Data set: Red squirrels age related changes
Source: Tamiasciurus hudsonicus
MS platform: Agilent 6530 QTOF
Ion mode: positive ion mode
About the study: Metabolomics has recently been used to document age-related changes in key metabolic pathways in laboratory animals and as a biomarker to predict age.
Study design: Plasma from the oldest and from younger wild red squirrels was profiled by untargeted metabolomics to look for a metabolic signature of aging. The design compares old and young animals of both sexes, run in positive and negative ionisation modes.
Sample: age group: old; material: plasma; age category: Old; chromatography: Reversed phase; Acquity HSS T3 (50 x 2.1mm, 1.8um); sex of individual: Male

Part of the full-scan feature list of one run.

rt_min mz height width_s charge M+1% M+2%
25.29 406.777 4.9e3 6 2 52 -
25.29 822.085 4.7e3 7 2 153 -
25.29 780.575 4.6e3 6 - - -
25.29 876.567 3.0e3 12 1 69 -
25.29 823.081 2.6e3 6 - - -
25.30 758.593 8.2e3 8 1 50 -
25.30 426.789 3.8e3 6 2 49 -
25.31 835.084 3.7e3 7 - - -
25.32 821.606 7.7e3 6 - - -
25.32 866.545 3.9e3 9 - - -
25.33 842.598 6.0e3 4 - - -
25.33 404.781 7.1e3 6 2 49 -
25.34 820.611 1.1e4 6 - - -
25.34 182.969 5.7e3 16 - - -
25.34 605.312 4.1e3 6 1 42 -
25.35 797.618 1.2e4 4 - - -
25.35 669.559 9.6e3 6 1 55 -
25.35 840.587 7.4e3 16 1 55 -
25.35 671.573 7.0e3 6 1 46 14
25.35 383.755 4.8e3 5 2 44 -
25.35 827.596 3.4e3 8 - - -
25.35 762.595 3.0e3 6 - - -
25.36 750.542 1.4e4 5 1 47 18
25.36 798.582 6.7e3 5 - - -
25.36 785.590 3.6e3 16 - - -
25.36 383.759 3.5e3 5 2 59 -
25.37 776.561 1.5e4 4 1 49 25
25.37 431.785 6.2e3 5 2 57 -
25.37 762.608 3.2e3 3 - - -
25.37 633.310 2.8e3 5 1 41 -
25.38 870.590 5.1e3 4 1 61 -
25.39 768.586 1.6e4 6 1 44 -
25.39 392.777 3.0e3 4 2 64 -
25.39 850.596 2.9e3 14 - - -
25.42 782.609 7.8e3 5 1 28 -
25.43 781.618 1.2e4 6 - - -
25.43 506.361 1.0e4 10 - - -
25.43 399.297 4.0e3 5 2 56 -
25.43 829.089 3.0e3 5 - - -
25.44 802.622 9.0e3 5 1 24 -
25.44 419.783 5.5e3 4 - - -
25.44 826.085 4.0e3 5 1 43 -
25.45 437.784 9.6e3 6 2 49 -
25.45 435.770 2.8e3 8 - - -
25.45 852.575 2.8e3 12 2 97 -
25.46 816.594 1.0e4 8 1 54 -
25.47 844.085 5.3e3 7 2 87 -
25.47 847.091 4.3e3 5 - - -
25.48 835.091 1.2e4 11 - - -
25.48 831.585 1.2e4 9 2 103 -
25.48 433.772 4.3e3 10 - - -
25.48 833.087 3.5e3 12 - - -
25.49 841.082 5.9e3 11 2 75 -
25.49 434.771 5.4e3 10 2 51 -
25.49 363.182 5.4e3 10 - - -
25.49 447.282 3.5e3 9 - - -
25.50 896.565 3.2e3 13 1 65 -
25.51 774.544 7.5e3 5 1 56 -
25.51 914.545 2.8e3 22 1 58 -
25.53 838.083 3.8e3 2 1 52 -
25.53 431.784 8.3e3 6 2 54 -
25.53 685.436 3.4e3 6 1 51 -
25.53 760.609 2.7e3 23 - - -
25.54 784.584 1.8e4 6 1 54 -
25.54 771.604 4.5e3 6 - - -
25.54 400.778 3.5e3 6 2 57 -
25.54 429.786 2.7e3 4 2 63 -
25.55 842.600 1.3e4 6 1 59 -
25.55 782.578 3.8e3 27 - - -
25.55 806.572 3.2e3 3 - - -
25.56 792.583 4.7e3 7 1 57 -
25.56 904.547 3.2e3 9 - - -
25.57 408.764 3.7e3 6 2 62 -
25.57 789.613 3.3e3 7 - - -
25.58 728.558 1.1e4 5 1 53 -
25.58 750.540 5.2e3 6 1 47 -
25.58 828.593 3.8e3 9 2 92 -
25.58 520.375 3.3e3 9 1 31 -
25.59 182.970 5.6e3 14 - - -
25.60 419.785 1.3e4 6 2 51 -
25.60 633.309 6.3e3 6 1 44 16
25.60 823.090 4.4e3 3 - - -
25.60 884.590 3.4e3 8 - - -
25.61 880.559 5.3e3 8 1 53 51
25.61 892.549 4.0e3 11 - - -
25.61 890.568 2.7e3 6 1 69 -
25.62 806.582 3.6e3 23 - - -
25.63 671.572 1.1e4 7 1 43 13
25.63 862.623 4.9e3 10 1 51 34
25.63 844.613 4.5e3 5 - - -
25.64 886.578 2.7e3 7 1 74 -
25.65 639.496 8.0e3 6 1 43 13
25.66 605.314 8.8e3 6 1 45 12
25.66 821.606 5.3e3 7 - - -
25.66 427.774 3.8e3 6 2 44 -
25.66 876.560 3.7e3 6 1 50 -
25.66 155.003 2.8e3 27 - - -
25.67 417.788 1.4e4 5 2 59 -
25.67 426.776 6.6e3 4 2 51 -
25.67 937.544 2.7e3 5 1 83 41
25.68 815.095 3.8e3 5 1 66 -
25.69 396.765 6.0e3 5 2 50 -
25.69 782.571 2.6e3 4 - - -
25.70 785.646 7.6e3 5 - - -
25.73 809.085 5.0e3 6 1 44 -
25.73 791.069 3.1e3 3 1 45 -
25.73 792.607 2.8e3 7 - - -
25.73 506.361 1.3e4 7 1 31 7
25.73 807.590 1.2e4 4 2 88 -
25.73 799.597 6.3e3 4 2 101 -
25.73 816.576 4.6e3 7 2 84 -
25.73 435.284 3.8e3 7 2 49 -
25.73 415.777 3.1e3 7 - - -
25.73 841.592 2.7e3 3 1 82 -
25.73 341.180 2.7e3 7 - - -
25.74 811.093 1.5e4 6 - - -
25.74 405.789 8.4e3 6 2 60 -
25.74 339.183 6.1e3 7 - - -
25.74 872.573 4.0e3 11 1 55 -
25.74 415.280 2.6e3 9 - - -
25.75 802.604 4.5e3 9 2 79 -
25.75 421.774 3.2e3 7 - - -
25.75 890.544 3.1e3 14 1 60 -
25.76 746.571 3.7e3 6 1 46 19
25.78 752.556 1.1e4 5 1 46 -
25.78 384.764 3.0e3 4 2 56 -
25.78 878.581 4.1e3 13 1 53 -
25.78 929.544 3.4e3 12 1 71 -
25.78 384.766 2.7e3 5 2 63 -
25.78 438.793 2.7e3 8 2 51 -
25.79 619.294 9.4e3 12 1 43 -
25.79 868.558 6.9e3 8 1 53 47
25.81 860.613 1.4e4 9 1 53 27
25.82 833.643 1.1e4 5 - - -
25.82 834.628 9.0e3 5 - - -
25.83 844.617 5.4e3 6 1 60 38
25.83 806.574 2.8e3 6 - - -
25.83 425.308 2.8e3 6 1 29 -
25.83 822.626 8.7e3 8 1 51 -
25.84 689.525 9.2e3 5 - - -
25.85 776.593 2.7e3 7 1 56 -
25.86 780.582 5.7e3 7 1 52 -
25.87 842.603 4.1e3 11 1 54 -
25.88 820.618 7.5e3 8 1 61 -
25.88 666.514 3.3e3 8 - - -
25.88 122.978 2.8e3 192 - - -
25.90 665.514 6.2e3 8 - - -
25.91 773.641 7.1e3 6 1 48 15
25.91 877.726 2.9e3 9 - - -
25.92 818.633 5.5e3 8 - - -
25.92 113.975 3.8e3 272 - - -
25.93 817.648 6.8e3 17 - - -
25.93 778.573 4.6e3 5 1 55 -
25.93 800.599 2.7e3 3 - - -
25.93 872.610 3.4e3 7 1 54 -
25.94 851.648 2.8e3 5 1 46 -
25.95 850.628 5.7e3 7 - - -
25.96 897.696 2.6e3 7 - - -
25.98 826.630 1.1e4 17 1 54 22
25.98 833.603 2.7e3 14 - - -
25.98 848.614 9.5e3 15 1 59 -
25.99 894.572 5.5e3 14 1 58 55
25.99 837.106 3.2e3 7 - - -
26.00 426.793 1.2e4 13 2 50 -
26.00 904.600 2.8e3 5 - - -
26.03 918.565 3.0e3 9 - - -
26.05 438.793 4.4e3 6 - - -
26.06 139.983 2.6e3 53 - - -
26.07 666.514 5.8e3 7 - - -
26.08 666.604 3.6e3 6 - - -
26.09 665.514 1.1e4 7 - - -
26.11 802.626 7.5e3 8 1 54 -
26.11 824.621 6.2e3 9 1 55 -
26.11 844.618 6.1e3 6 1 57 -
26.11 647.326 4.0e3 11 1 49 -
26.12 852.655 2.8e3 8 - - -
26.13 822.636 9.3e3 8 1 57 -
26.14 853.723 5.0e3 58 - - -
26.15 780.587 7.9e3 6 1 49 32
26.15 820.619 7.5e3 11 - - -
26.18 798.637 1.7e4 9 - - -
26.18 799.652 9.4e3 15 1 37 -
26.18 616.565 7.9e3 5 1 48 14
26.20 756.590 8.8e3 7 1 48 34
26.20 778.570 3.3e3 7 1 53 -
26.21 636.558 7.6e3 5 1 42 12
26.21 664.597 5.4e3 9 - - -
26.22 601.520 3.9e3 6 1 48 36
26.22 665.591 3.1e3 8 - - -
26.23 828.652 4.0e3 8 1 56 -
26.23 748.621 3.9e3 7 1 61 -
26.23 691.531 3.9e3 4 - - -
26.23 772.621 3.2e3 13 - - -
26.24 167.010 5.3e3 47 1 10 -
26.25 800.663 3.3e3 10 - - -
26.26 182.970 6.3e3 39 - - -
26.28 802.633 9.3e3 9 1 52 21
26.29 666.618 4.3e3 113 - - -
26.32 927.742 9.5e3 63 - - -
26.33 854.725 3.1e3 62 1 51 -
26.40 185.108 2.7e3 23 - - -
26.43 370.356 8.5e3 127 - - -
26.43 691.615 2.8e3 15 - - -
26.48 774.639 1.3e4 8 1 52 15
26.48 897.699 1.7e4 33 1 60 26
26.48 689.569 4.6e3 17 - - -
26.48 810.628 4.1e3 5 - - -
26.48 825.654 2.7e3 4 1 47 -
26.49 809.646 4.8e3 7 - - -
26.50 928.745 6.1e3 70 - - -
26.50 732.589 5.0e3 7 1 53 23
26.50 824.652 4.7e3 9 1 56 27
26.50 796.622 3.9e3 9 1 57 -
26.51 591.498 7.1e3 6 1 47 13
26.51 413.310 3.2e3 6 2 66 -
26.51 185.988 3.0e3 127 - - -
26.52 782.595 3.2e3 8 1 52 -
26.53 305.019 2.6e3 28 - - -
26.56 690.613 5.0e3 30 - - -
26.56 840.649 4.3e3 12 1 62 28
26.60 790.633 9.1e3 8 1 53 16
26.63 715.586 3.2e3 19 - - -
26.63 813.684 1.5e4 8 1 54 21
26.63 691.530 5.8e3 4 1 55 -
26.63 835.665 3.3e3 8 1 64 -
26.63 426.318 2.9e3 8 2 55 -
26.66 605.478 6.1e3 7 1 46 -
26.68 155.003 3.3e3 113 - - -
26.69 690.617 4.5e3 57 - - -
26.70 697.582 9.5e3 100 - - -
26.72 691.621 2.8e3 41 1 71 -
26.78 185.112 2.7e3 13 - - -
26.78 617.513 1.8e4 6 1 41 12
26.82 749.549 1.1e4 15 1 61 -
26.83 824.655 3.4e3 8 1 64 -
26.84 816.649 6.3e3 13 - - -
26.88 817.651 3.7e3 16 - - -
26.88 814.681 2.8e3 10 - - -
26.88 902.734 1.1e4 60 - - -
26.90 205.988 3.1e3 193 - - -
26.92 214.988 3.1e3 96 - - -
26.93 800.656 3.4e3 18 1 66 30
26.98 901.727 1.7e4 59 - - -
26.98 631.494 3.0e3 10 1 44 -
26.98 930.771 2.9e3 100 - - -
26.99 185.110 2.6e3 25 - - -
27.08 758.219 2.9e3 8 - - -
27.11 305.017 2.6e3 7 - - -
27.13 667.535 8.3e3 6 1 50 -
27.18 801.685 8.3e3 9 1 54 17
27.21 143.031 4.4e3 136 - - -
27.33 866.682 4.0e3 6 1 65 25
27.33 827.707 2.8e3 69 1 68 -
27.44 147.954 2.8e3 128 - - -
27.46 842.664 4.8e3 9 1 65 26
27.47 182.972 5.8e3 152 - - -
27.47 214.987 2.6e3 28 - - -
27.50 865.724 3.2e3 60 - - -
27.56 878.731 5.2e3 73 - - -
27.57 147.954 2.6e3 20 - - -
27.59 644.594 4.2e3 7 1 51 18
27.64 877.727 7.9e3 75 - - -
27.69 182.973 5.0e3 5 - - -
27.69 185.113 2.7e3 4 - - -
27.77 185.989 2.6e3 12 - - -
27.82 158.999 3.2e3 136 - - -
27.87 906.755 3.0e3 17 - - -
27.89 185.110 3.0e3 34 - - -
27.99 815.699 5.3e3 10 1 57 21
28.00 305.017 2.7e3 17 - - -
28.03 147.954 2.7e3 66 - - -
28.05 619.529 4.0e3 7 1 42 -
28.05 185.988 2.9e3 92 - - -
28.31 633.508 1.2e4 8 1 41 15
28.39 954.764 3.0e3 103 1 52 -
28.40 898.785 6.6e3 67 - - -
28.44 305.020 2.7e3 12 - - -
28.46 645.544 3.6e3 11 1 48 -
28.52 926.817 4.3e3 69 - - -
28.54 899.788 4.4e3 64 - - -
28.57 185.111 2.6e3 14 - - -
28.63 919.721 3.0e3 74 - - -
28.64 927.806 3.6e3 57 - - -
28.65 158.999 3.4e3 14 - - -
28.71 929.760 6.6e3 208 - - -
28.74 659.522 5.8e3 10 1 47 22
28.79 205.986 2.6e3 5 - - -
28.79 185.113 2.6e3 13 - - -
28.96 927.798 2.7e3 11 - - -
29.23 305.017 2.8e3 18 - - -
29.26 305.020 2.7e3 7 - - -
29.45 647.465 1.1e4 9 1 48 16
29.58 928.819 3.6e3 60 - - -
29.64 185.988 2.8e3 15 - - -
29.66 928.804 3.3e3 21 - - -
29.76 185.112 2.7e3 6 - - -
29.85 182.975 5.1e3 14 - - -
